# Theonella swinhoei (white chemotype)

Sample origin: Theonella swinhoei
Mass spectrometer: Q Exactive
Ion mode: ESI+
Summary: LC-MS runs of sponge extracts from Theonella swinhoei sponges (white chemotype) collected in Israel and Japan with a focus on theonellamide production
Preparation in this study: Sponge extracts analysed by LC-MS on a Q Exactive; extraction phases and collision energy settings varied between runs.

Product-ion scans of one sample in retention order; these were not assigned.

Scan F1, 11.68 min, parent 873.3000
Product m/z & Abundance \\
165.0700 & 61 \\
166.0781 & 100 \\
167.0818 & 7 \\
179.0853 & 6 \\
181.1013 & 77 \\
182.1051 & 7 \\
184.1126 & 5 \\
190.0780 & 6 \\
191.0858 & 14 \\
194.0728 & 27 \\
209.0963 & 47 \\
210.1003 & 6 \\
212.0069 & 5 \\
214.0052 & 6 \\
219.0914 & 7 \\
226.1221 & 5 \\
338.1443 & 7 \\

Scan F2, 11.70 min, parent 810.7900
Product m/z & Abundance \\
120.0808 & 19 \\
131.0497 & 5 \\
165.0702 & 56 \\
166.0780 & 100 \\
167.0824 & 7 \\
179.0855 & 5 \\
181.1013 & 73 \\
182.1051 & 9 \\
184.1118 & 7 \\
191.0856 & 19 \\
194.0733 & 32 \\
209.0963 & 70 \\
210.0999 & 15 \\
212.0074 & 7 \\
214.0053 & 8 \\
219.0921 & 8 \\
226.1228 & 5 \\
338.1472 & 6 \\

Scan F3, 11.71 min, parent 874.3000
Product m/z & Abundance \\
128.1228 & 4 \\
165.0705 & 67 \\
166.0779 & 100 \\
167.0814 & 11 \\
181.1016 & 75 \\
182.1049 & 8 \\
191.0856 & 15 \\
194.0729 & 36 \\
209.0962 & 65 \\
210.1000 & 13 \\
355.9392 & 7 \\
464.0255 & 8 \\
477.5757 & 7 \\
686.4154 & 8 \\
754.4437 & 9 \\

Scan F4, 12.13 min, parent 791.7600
Product m/z & Abundance \\
120.0809 & 32 \\
124.1014 & 6 \\
165.0688 & 43 \\
166.0777 & 100 \\
167.0815 & 12 \\
179.0874 & 7 \\
181.1015 & 75 \\
182.1048 & 10 \\
184.1126 & 9 \\
191.0854 & 11 \\
194.0732 & 43 \\
202.0807 & 8 \\
209.0964 & 80 \\
212.0073 & 13 \\
219.0924 & 9 \\
234.0868 & 11 \\
303.1597 & 7 \\
382.7107 & 8 \\

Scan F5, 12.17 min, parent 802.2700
Product m/z & Abundance \\
120.0810 & 52 \\
165.0698 & 65 \\
166.0778 & 87 \\
167.0823 & 7 \\
181.1012 & 100 \\
182.1043 & 10 \\
184.1118 & 7 \\
191.0857 & 35 \\
194.0729 & 30 \\
209.0962 & 81 \\
210.0999 & 7 \\
212.0067 & 7 \\
214.0048 & 10 \\
219.0920 & 5 \\
226.1231 & 11 \\
234.0872 & 6 \\
252.0991 & 6 \\
578.7792 & 7 \\

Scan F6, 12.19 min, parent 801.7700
Product m/z & Abundance \\
120.0811 & 49 \\
153.0695 & 6 \\
165.0695 & 68 \\
166.0780 & 100 \\
167.0820 & 7 \\
181.1014 & 79 \\
182.1047 & 15 \\
184.1126 & 9 \\
190.0772 & 8 \\
191.0855 & 23 \\
194.0733 & 36 \\
202.0827 & 5 \\
209.0962 & 86 \\
210.1002 & 6 \\
212.0070 & 8 \\
214.0050 & 18 \\
226.1222 & 16 \\
262.0820 & 8 \\

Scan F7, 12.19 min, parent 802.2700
Product m/z & Abundance \\
120.0812 & 49 \\
165.0696 & 52 \\
166.0780 & 100 \\
167.0821 & 10 \\
181.1012 & 76 \\
182.1051 & 18 \\
191.0852 & 19 \\
194.0726 & 30 \\
209.0959 & 77 \\
210.0996 & 7 \\
212.0071 & 7 \\
212.0671 & 6 \\
214.0046 & 17 \\
226.1220 & 8 \\
234.0874 & 21 \\
280.0903 & 4 \\
330.1076 & 4 \\
552.2451 & 5 \\

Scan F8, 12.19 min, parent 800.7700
Product m/z & Abundance \\
120.0812 & 49 \\
165.0695 & 77 \\
166.0778 & 100 \\
167.0819 & 9 \\
179.0858 & 7 \\
181.1012 & 100 \\
182.1054 & 7 \\
184.1126 & 9 \\
191.0855 & 29 \\
194.0726 & 41 \\
209.0964 & 76 \\
210.1005 & 9 \\
212.0071 & 21 \\
214.0051 & 11 \\
219.0916 & 10 \\
226.1234 & 8 \\
234.0865 & 17 \\
252.0975 & 8 \\

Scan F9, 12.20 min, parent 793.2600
Product m/z & Abundance \\
120.0809 & 36 \\
129.0695 & 7 \\
141.0696 & 7 \\
165.0688 & 52 \\
166.0779 & 100 \\
181.1014 & 83 \\
184.1118 & 7 \\
191.0853 & 12 \\
194.0728 & 31 \\
209.0957 & 62 \\
211.0837 & 8 \\
212.0076 & 8 \\
214.0047 & 15 \\
219.0921 & 12 \\
234.0883 & 15 \\
252.0991 & 7 \\
280.0952 & 9 \\
420.3036 & 8 \\

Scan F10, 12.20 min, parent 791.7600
Product m/z & Abundance \\
120.0813 & 49 \\
165.0687 & 64 \\
166.0778 & 99 \\
167.0817 & 7 \\
181.1013 & 100 \\
184.1124 & 7 \\
191.0856 & 24 \\
194.0728 & 39 \\
209.0959 & 88 \\
210.1003 & 10 \\
212.0083 & 9 \\
214.0048 & 8 \\
219.0921 & 8 \\
226.1228 & 8 \\
234.0868 & 21 \\
252.1003 & 7 \\
262.0815 & 10 \\
288.0974 & 8 \\

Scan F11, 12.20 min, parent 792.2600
Product m/z & Abundance \\
120.0809 & 48 \\
121.0854 & 6 \\
156.0779 & 9 \\
165.0697 & 58 \\
166.0780 & 90 \\
167.0826 & 6 \\
181.1013 & 100 \\
182.1060 & 10 \\
191.0850 & 16 \\
194.0733 & 32 \\
195.0756 & 8 \\
209.0960 & 77 \\
210.0998 & 9 \\
212.0065 & 16 \\
226.1238 & 10 \\
234.0877 & 12 \\
252.0970 & 10 \\
280.0950 & 9 \\

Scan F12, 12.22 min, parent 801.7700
Product m/z & Abundance \\
120.0812 & 56 \\
165.0696 & 72 \\
166.0779 & 100 \\
167.0813 & 9 \\
179.0855 & 9 \\
181.1012 & 96 \\
182.0442 & 7 \\
182.1050 & 9 \\
184.1123 & 8 \\
191.0856 & 21 \\
194.0724 & 33 \\
209.0961 & 91 \\
212.0067 & 11 \\
214.0050 & 20 \\
219.0914 & 8 \\
226.1217 & 7 \\
234.0872 & 10 \\
252.0973 & 10 \\

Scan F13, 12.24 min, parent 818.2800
Product m/z & Abundance \\
120.0813 & 40 \\
165.0701 & 64 \\
166.0779 & 100 \\
167.0826 & 10 \\
179.0861 & 5 \\
181.1015 & 84 \\
182.1050 & 8 \\
184.1120 & 6 \\
191.0857 & 18 \\
194.0723 & 30 \\
202.0838 & 4 \\
209.0965 & 69 \\
210.1002 & 7 \\
212.0076 & 17 \\
214.0048 & 15 \\
219.0923 & 7 \\
226.1226 & 6 \\
234.0879 & 6 \\

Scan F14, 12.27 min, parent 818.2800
Product m/z & Abundance \\
120.0812 & 47 \\
144.0793 & 5 \\
153.0694 & 5 \\
165.0701 & 68 \\
166.0777 & 99 \\
167.0823 & 8 \\
179.0855 & 10 \\
181.1014 & 100 \\
182.1049 & 11 \\
184.1124 & 10 \\
191.0857 & 32 \\
194.0728 & 40 \\
209.0962 & 91 \\
210.1003 & 10 \\
212.0077 & 6 \\
214.0045 & 11 \\
219.0917 & 7 \\
550.7592 & 5 \\

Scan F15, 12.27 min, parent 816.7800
Product m/z & Abundance \\
120.0811 & 43 \\
153.0690 & 5 \\
165.0700 & 61 \\
166.0780 & 100 \\
167.0815 & 8 \\
179.0860 & 5 \\
181.1011 & 81 \\
182.1049 & 8 \\
191.0855 & 26 \\
194.0725 & 30 \\
209.0962 & 86 \\
210.1001 & 8 \\
212.0075 & 10 \\
218.0666 & 4 \\
219.0919 & 7 \\
310.9594 & 4 \\
331.8653 & 4 \\
776.9851 & 6 \\

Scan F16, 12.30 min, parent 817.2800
Product m/z & Abundance \\
120.0811 & 48 \\
153.0701 & 8 \\
165.0699 & 67 \\
166.0780 & 100 \\
167.0817 & 8 \\
181.1013 & 99 \\
182.1045 & 7 \\
190.0789 & 4 \\
191.0849 & 8 \\
194.0726 & 35 \\
207.1126 & 4 \\
209.0961 & 65 \\
210.0994 & 16 \\
212.0075 & 9 \\
214.0049 & 11 \\
219.0924 & 7 \\
226.1240 & 6 \\
291.7858 & 4 \\

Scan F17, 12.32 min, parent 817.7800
Product m/z & Abundance \\
120.0813 & 42 \\
165.0701 & 73 \\
166.0781 & 90 \\
167.0816 & 9 \\
179.0860 & 10 \\
181.1015 & 100 \\
182.1049 & 12 \\
184.1127 & 9 \\
191.0858 & 13 \\
194.0731 & 24 \\
209.0963 & 76 \\
210.0995 & 10 \\
214.0053 & 9 \\
219.0920 & 8 \\
226.1224 & 7 \\
384.4214 & 6 \\
463.9681 & 6 \\
656.2219 & 6 \\

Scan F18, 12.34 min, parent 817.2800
Product m/z & Abundance \\
120.0808 & 41 \\
165.0701 & 57 \\
166.0779 & 89 \\
167.0814 & 10 \\
179.0851 & 8 \\
181.1015 & 100 \\
182.1046 & 13 \\
191.0861 & 24 \\
194.0724 & 25 \\
209.0962 & 78 \\
210.1008 & 7 \\
212.0094 & 6 \\
214.0049 & 12 \\
219.0906 & 7 \\
295.9240 & 6 \\
344.1576 & 6 \\
368.9316 & 6 \\
484.8135 & 7 \\

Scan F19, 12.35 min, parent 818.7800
Product m/z & Abundance \\
115.0541 & 5 \\
120.0809 & 31 \\
139.1109 & 4 \\
152.0613 & 5 \\
165.0700 & 61 \\
166.0779 & 100 \\
167.0817 & 6 \\
181.1010 & 63 \\
182.1041 & 10 \\
191.0865 & 8 \\
194.0728 & 35 \\
209.0966 & 60 \\
210.1001 & 7 \\
219.0921 & 7 \\
269.0092 & 7 \\
300.0421 & 6 \\
512.5578 & 8 \\

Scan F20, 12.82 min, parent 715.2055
Product m/z & Abundance \\
92.1055 & 23 \\
95.0503 & 6 \\
105.0340 & 100 \\
106.0373 & 7 \\
143.0607 & 28 \\
186.0665 & 42 \\
187.0670 & 6 \\
214.0614 & 8 \\
456.3860 & 7 \\
528.6172 & 7 \\

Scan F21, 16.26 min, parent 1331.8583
Product m/z & Abundance \\
92.1126 & 4 \\
167.0683 & 12 \\
211.0942 & 14 \\
281.1731 & 8 \\
321.2043 & 7 \\
363.1776 & 9 \\
407.2044 & 5 \\
449.2887 & 4 \\
463.3033 & 7 \\
481.3139 & 100 \\
482.3181 & 31 \\
483.3216 & 5 \\
677.4244 & 6 \\

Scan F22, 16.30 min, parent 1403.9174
Product m/z & Abundance \\
167.0681 & 12 \\
211.0939 & 12 \\
281.1730 & 9 \\
335.2202 & 8 \\
477.3172 & 7 \\
495.3300 & 100 \\
496.3330 & 26 \\

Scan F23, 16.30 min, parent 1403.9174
Product m/z & Abundance \\
167.0679 & 10 \\
211.0943 & 11 \\
281.1720 & 8 \\
335.2198 & 12 \\
495.3298 & 100 \\
496.3331 & 30 \\

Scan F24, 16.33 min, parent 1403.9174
Product m/z & Abundance \\
167.0681 & 8 \\
211.0933 & 13 \\
281.1718 & 7 \\
335.2189 & 9 \\
363.1778 & 6 \\
495.3292 & 100 \\
496.3310 & 23 \\

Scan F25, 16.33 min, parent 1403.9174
Product m/z & Abundance \\
167.0679 & 13 \\
211.0944 & 10 \\
281.1720 & 9 \\
335.2212 & 13 \\
495.3295 & 100 \\
496.3326 & 28 \\

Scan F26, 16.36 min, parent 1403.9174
Product m/z & Abundance \\
167.0682 & 11 \\
211.0931 & 12 \\
281.1717 & 8 \\
335.2198 & 10 \\
495.3297 & 100 \\
496.3326 & 33 \\

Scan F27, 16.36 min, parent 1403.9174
Product m/z & Abundance \\
167.0683 & 13 \\
211.0948 & 13 \\
281.1735 & 8 \\
335.2193 & 9 \\
477.3198 & 7 \\
495.3300 & 100 \\
496.3343 & 27 \\
497.3363 & 7 \\

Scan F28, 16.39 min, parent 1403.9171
Product m/z & Abundance \\
167.0682 & 13 \\
211.0946 & 11 \\
281.1714 & 10 \\
335.2187 & 9 \\
477.3198 & 5 \\
495.3300 & 100 \\
496.3322 & 22 \\

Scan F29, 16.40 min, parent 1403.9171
Product m/z & Abundance \\
167.0682 & 12 \\
211.0941 & 11 \\
281.1732 & 10 \\
335.2196 & 10 \\
477.3159 & 7 \\
495.3296 & 100 \\
496.3320 & 26 \\

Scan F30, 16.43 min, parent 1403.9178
Product m/z & Abundance \\
167.0678 & 10 \\
211.0941 & 7 \\
281.1721 & 10 \\
495.3296 & 100 \\
496.3345 & 25 \\

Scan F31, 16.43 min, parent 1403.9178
Product m/z & Abundance \\
167.0679 & 9 \\
211.0948 & 11 \\
281.1723 & 6 \\
335.2165 & 12 \\
495.3294 & 100 \\
496.3331 & 31 \\

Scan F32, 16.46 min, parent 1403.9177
Product m/z & Abundance \\
167.0684 & 10 \\
211.0942 & 11 \\
281.1733 & 11 \\
335.2187 & 4 \\
495.3303 & 100 \\
496.3347 & 45 \\
497.3355 & 11 \\

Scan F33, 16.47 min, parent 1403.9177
Product m/z & Abundance \\
167.0681 & 13 \\
211.0945 & 12 \\
281.1725 & 6 \\
335.2179 & 13 \\
477.3213 & 5 \\
495.3294 & 100 \\
496.3320 & 27 \\

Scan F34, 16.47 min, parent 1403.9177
Product m/z & Abundance \\
167.0677 & 11 \\
211.0947 & 11 \\
281.1728 & 9 \\
495.3301 & 100 \\
496.3322 & 29 \\

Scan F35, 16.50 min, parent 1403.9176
Product m/z & Abundance \\
167.0678 & 12 \\
211.0948 & 13 \\
281.1735 & 7 \\
335.2193 & 10 \\
495.3297 & 100 \\
496.3319 & 29 \\

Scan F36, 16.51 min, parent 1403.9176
Product m/z & Abundance \\
167.0676 & 10 \\
211.0945 & 14 \\
281.1720 & 12 \\
335.2186 & 8 \\
477.3208 & 4 \\
495.3301 & 100 \\
496.3328 & 32 \\

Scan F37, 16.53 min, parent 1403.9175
Product m/z & Abundance \\
167.0684 & 6 \\
211.0945 & 11 \\
281.1725 & 12 \\
335.2205 & 11 \\
477.3175 & 5 \\
495.3300 & 100 \\
496.3340 & 59 \\
497.3353 & 6 \\

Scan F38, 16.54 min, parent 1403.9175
Product m/z & Abundance \\
167.0677 & 12 \\
211.0943 & 9 \\
281.1726 & 6 \\
335.2188 & 9 \\
477.3182 & 8 \\
495.3299 & 100 \\
496.3351 & 21 \\

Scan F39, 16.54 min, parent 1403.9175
Product m/z & Abundance \\
167.0685 & 13 \\
211.0939 & 14 \\
281.1732 & 11 \\
335.2188 & 10 \\
495.3297 & 100 \\
496.3329 & 29 \\

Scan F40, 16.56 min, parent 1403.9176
Product m/z & Abundance \\
167.0681 & 21 \\
211.0939 & 13 \\
281.1713 & 16 \\
335.2191 & 11 \\
463.3057 & 4 \\
495.3300 & 100 \\
496.3325 & 42 \\
497.3352 & 12 \\

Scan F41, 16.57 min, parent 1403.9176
Product m/z & Abundance \\
167.0678 & 9 \\
211.0939 & 12 \\
281.1716 & 10 \\
335.2208 & 12 \\
495.3295 & 100 \\
496.3314 & 23 \\

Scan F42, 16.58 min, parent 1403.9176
Product m/z & Abundance \\
167.0686 & 11 \\
211.0945 & 12 \\
281.1726 & 9 \\
335.2194 & 7 \\
345.2043 & 7 \\
495.3300 & 100 \\
496.3334 & 32 \\
497.3348 & 7 \\

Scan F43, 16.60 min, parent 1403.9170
Product m/z & Abundance \\
167.0678 & 14 \\
211.0938 & 13 \\
281.1727 & 4 \\
335.2189 & 10 \\
336.2225 & 4 \\
495.3298 & 100 \\
496.3353 & 44 \\
497.3332 & 9 \\

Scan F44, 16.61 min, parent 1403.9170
Product m/z & Abundance \\
167.0681 & 12 \\
211.0945 & 10 \\
281.1724 & 8 \\
335.2198 & 10 \\
345.2051 & 5 \\
495.3297 & 100 \\
496.3343 & 19 \\

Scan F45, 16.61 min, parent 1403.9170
Product m/z & Abundance \\
167.0685 & 14 \\
211.0942 & 10 \\
281.1727 & 9 \\
335.2197 & 7 \\
477.3194 & 6 \\
495.3294 & 100 \\
496.3325 & 29 \\

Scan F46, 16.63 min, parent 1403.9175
Product m/z & Abundance \\
167.0680 & 14 \\
211.0937 & 12 \\
281.1721 & 11 \\
335.2195 & 13 \\
495.3298 & 100 \\
496.3324 & 46 \\
497.3364 & 8 \\

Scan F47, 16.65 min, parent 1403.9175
Product m/z & Abundance \\
167.0680 & 9 \\
211.0937 & 13 \\
281.1725 & 7 \\
335.2185 & 10 \\
463.3000 & 7 \\
477.3186 & 6 \\
495.3296 & 100 \\
496.3327 & 23 \\

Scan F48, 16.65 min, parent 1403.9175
Product m/z & Abundance \\
167.0680 & 13 \\
211.0940 & 14 \\
281.1730 & 9 \\
335.2212 & 9 \\
495.3297 & 100 \\
496.3334 & 31 \\

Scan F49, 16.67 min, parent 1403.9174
Product m/z & Abundance \\
167.0686 & 14 \\
211.0946 & 12 \\
281.1727 & 4 \\
335.2213 & 10 \\
477.3175 & 4 \\
495.3301 & 100 \\
496.3336 & 37 \\
497.3359 & 8 \\

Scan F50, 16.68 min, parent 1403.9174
Product m/z & Abundance \\
167.0682 & 9 \\
211.0945 & 13 \\
281.1725 & 8 \\
335.2199 & 11 \\
345.2042 & 5 \\
363.1775 & 4 \\
477.3198 & 5 \\
495.3298 & 100 \\
496.3340 & 23 \\

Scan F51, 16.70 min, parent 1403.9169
Product m/z & Abundance \\
167.0682 & 13 \\
211.0940 & 13 \\
281.1718 & 12 \\
335.2196 & 8 \\
495.3296 & 100 \\
496.3329 & 42 \\
497.3358 & 8 \\

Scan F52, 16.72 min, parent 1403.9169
Product m/z & Abundance \\
167.0680 & 11 \\
211.0945 & 13 \\
281.1722 & 7 \\
335.2189 & 11 \\
463.3017 & 5 \\
477.3210 & 7 \\
495.3299 & 100 \\
496.3332 & 24 \\

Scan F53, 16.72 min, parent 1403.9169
Product m/z & Abundance \\
167.0680 & 14 \\
211.0945 & 15 \\
281.1731 & 9 \\
335.2188 & 11 \\
345.2054 & 5 \\
463.3037 & 5 \\
477.3192 & 6 \\
495.3298 & 100 \\
496.3329 & 35 \\
497.3359 & 4 \\

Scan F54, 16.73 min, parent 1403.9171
Product m/z & Abundance \\
167.0684 & 14 \\
211.0943 & 15 \\
281.1720 & 10 \\
335.2196 & 14 \\
345.2036 & 6 \\
495.3299 & 100 \\
496.3329 & 54 \\
497.3373 & 8 \\

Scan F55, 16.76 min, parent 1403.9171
Product m/z & Abundance \\
167.0682 & 12 \\
211.0944 & 15 \\
281.1734 & 7 \\
335.2187 & 9 \\
363.1779 & 5 \\
477.3189 & 5 \\
495.3300 & 100 \\
496.3331 & 30 \\

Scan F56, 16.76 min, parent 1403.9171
Product m/z & Abundance \\
167.0685 & 11 \\
211.0940 & 12 \\
281.1725 & 9 \\
335.2188 & 10 \\
363.1772 & 4 \\
477.3189 & 5 \\
495.3298 & 100 \\
496.3326 & 33 \\
497.3375 & 4 \\

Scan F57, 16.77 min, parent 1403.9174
Product m/z & Abundance \\
167.0682 & 13 \\
211.0947 & 15 \\
281.1726 & 11 \\
335.2188 & 8 \\
345.2022 & 5 \\
477.3205 & 7 \\
495.3299 & 100 \\
496.3341 & 46 \\
497.3365 & 8 \\

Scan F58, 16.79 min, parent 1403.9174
Product m/z & Abundance \\
167.0677 & 11 \\
211.0948 & 10 \\
281.1719 & 8 \\
335.2200 & 10 \\
345.2036 & 5 \\
463.3033 & 5 \\
477.3228 & 5 \\
495.3298 & 100 \\
496.3342 & 22 \\

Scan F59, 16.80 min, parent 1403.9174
Product m/z & Abundance \\
167.0680 & 11 \\
211.0945 & 12 \\
281.1718 & 7 \\
335.2192 & 8 \\
345.2033 & 4 \\
463.3010 & 6 \\
477.3224 & 6 \\
495.3299 & 100 \\
496.3331 & 33 \\
497.3350 & 5 \\

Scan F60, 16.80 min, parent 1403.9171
Product m/z & Abundance \\
167.0685 & 14 \\
211.0944 & 15 \\
281.1729 & 12 \\
335.2184 & 10 \\
345.2050 & 5 \\
463.3033 & 6 \\
495.3297 & 100 \\
496.3338 & 47 \\
497.3379 & 10 \\
